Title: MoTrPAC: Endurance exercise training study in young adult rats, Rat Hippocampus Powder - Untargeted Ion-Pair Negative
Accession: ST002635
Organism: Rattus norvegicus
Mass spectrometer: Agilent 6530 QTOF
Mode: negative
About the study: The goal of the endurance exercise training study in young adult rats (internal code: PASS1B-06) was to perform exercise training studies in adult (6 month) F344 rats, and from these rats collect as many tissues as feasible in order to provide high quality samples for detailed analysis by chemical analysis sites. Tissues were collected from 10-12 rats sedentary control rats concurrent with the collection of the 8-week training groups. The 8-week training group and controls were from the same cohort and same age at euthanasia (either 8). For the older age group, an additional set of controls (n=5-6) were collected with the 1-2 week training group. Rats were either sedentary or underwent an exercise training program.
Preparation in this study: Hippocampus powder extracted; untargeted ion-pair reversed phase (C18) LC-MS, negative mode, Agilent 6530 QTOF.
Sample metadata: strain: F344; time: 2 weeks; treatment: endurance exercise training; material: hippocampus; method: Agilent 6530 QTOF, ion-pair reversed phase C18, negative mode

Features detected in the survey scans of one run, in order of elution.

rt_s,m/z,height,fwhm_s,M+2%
1023,1029.875,4.0e3,15,43
1023,759.477,1.8e3,7,-
1023,1069.599,1.3e3,7,-
1023,826.501,1.1e3,21,-
1024,958.964,1.8e3,12,-
1024,507.279,1.8e3,13,-
1024,882.517,1.2e3,23,-
1024,958.480,1.0e3,10,-
1024,496.310,9.5e2,8,-
1024,814.535,9.4e2,6,-
1025,836.528,1.2e3,8,-
1025,615.541,1.2e3,8,-
1025,878.659,1.1e3,31,-
1025,856.548,1.1e3,18,-
1025,399.322,1.0e3,43,-
1026,947.969,2.3e3,7,-
1026,957.475,1.9e3,9,-
1026,845.549,1.8e3,6,-
1026,918.534,9.3e2,13,-
1027,937.480,2.1e3,13,-
1027,760.576,1.3e3,7,-
1027,881.533,1.1e3,9,-
1027,1158.507,1.0e3,10,-
1027,739.490,1.0e3,11,-
1027,744.623,1.0e3,17,-
1028,1118.515,2.3e3,13,-
1028,143.992,1.8e3,15,-
1028,1086.539,1.6e3,12,-
1028,394.258,1.6e3,5,-
1028,391.285,1.4e3,6,-
1028,977.912,1.3e3,6,-
1028,832.530,1.1e3,6,-
1028,832.565,9.9e2,14,-
1028,854.514,9.9e2,6,-
1029,1105.037,3.6e3,10,-
1029,762.562,1.9e3,9,-
1029,955.971,9.7e2,59,-
1030,1115.520,1.6e3,10,-
1030,1017.603,1.2e3,29,-
1031,1180.001,2.0e3,10,-
1031,940.604,1.5e3,37,-
1032,1137.511,4.1e3,10,-
1032,446.331,3.9e3,6,-
1032,776.596,1.0e3,12,-
1032,1181.504,9.3e2,5,-
1033,835.533,1.7e3,7,-
1033,836.619,1.5e3,20,-
1033,1115.018,1.4e3,10,-
1034,410.314,1.1e3,8,-
1034,904.567,9.5e2,13,-
1035,886.583,2.1e3,6,-
1035,763.548,1.6e3,6,-
1035,878.559,1.4e3,15,-
1035,862.627,1.4e3,20,-
1036,472.346,3.0e3,8,-
1036,1087.026,1.4e3,15,-
1036,858.545,1.2e3,28,-
1037,409.311,2.5e3,9,-
1037,762.583,2.4e3,56,-
1037,941.603,1.5e3,15,-
1037,934.505,1.1e3,10,-
1037,797.554,1.0e3,56,-
1038,1076.527,3.0e3,20,-
1038,826.597,1.2e3,40,-
1038,854.573,1.1e3,10,-
1038,918.551,1.0e3,17,-
1038,917.592,1.0e3,7,-
1039,819.592,3.6e3,43,-
1039,885.612,3.0e3,36,-
1039,819.632,2.8e3,12,-
1039,863.489,2.7e3,7,-
1039,1076.538,2.7e3,11,-
1039,960.598,1.5e3,16,-
1039,817.575,1.4e3,45,-
1039,1097.539,1.3e3,14,-
1039,781.520,1.1e3,13,-
1039,638.984,1.0e3,15,-
1039,935.562,9.3e2,38,-
1040,744.605,2.9e3,21,-
1040,725.625,2.0e3,21,-
1040,954.641,1.8e3,13,-
1040,1087.526,1.6e3,12,-
1040,763.585,1.5e3,12,-
1040,814.536,1.2e3,8,-
1040,957.550,1.1e3,13,-
1040,808.483,1.0e3,13,-
1041,795.551,4.2e3,60,-
1041,427.322,3.3e3,7,-
1041,812.513,1.5e3,6,-
1042,824.610,4.0e3,28,-
1042,776.580,1.2e3,13,-
1042,714.630,1.1e3,23,-
1043,743.639,1.5e3,25,-
1043,297.154,1.5e3,11,-
1043,835.644,1.2e3,25,-
1043,879.528,1.2e3,7,-
1043,832.652,1.1e3,8,-
1043,785.589,1.1e3,15,-
1043,1019.489,9.3e2,16,-
1044,872.572,3.8e3,30,-
1044,928.533,1.7e3,18,-
1044,857.561,1.4e3,13,-
1044,778.583,1.3e3,16,-
1045,741.648,4.4e3,28,-
1045,840.495,2.1e3,7,-
1045,897.632,1.5e3,32,-
1045,713.614,1.4e3,11,-
1045,738.507,1.1e3,17,-
1045,784.548,1.1e3,14,-
1045,786.603,1.0e3,8,-
1045,677.996,9.8e2,18,-
1046,942.586,3.8e3,29,-
1046,894.616,1.1e3,6,-
1047,801.613,2.9e3,36,-
1047,814.522,1.5e3,6,-
1048,820.614,2.6e3,30,-
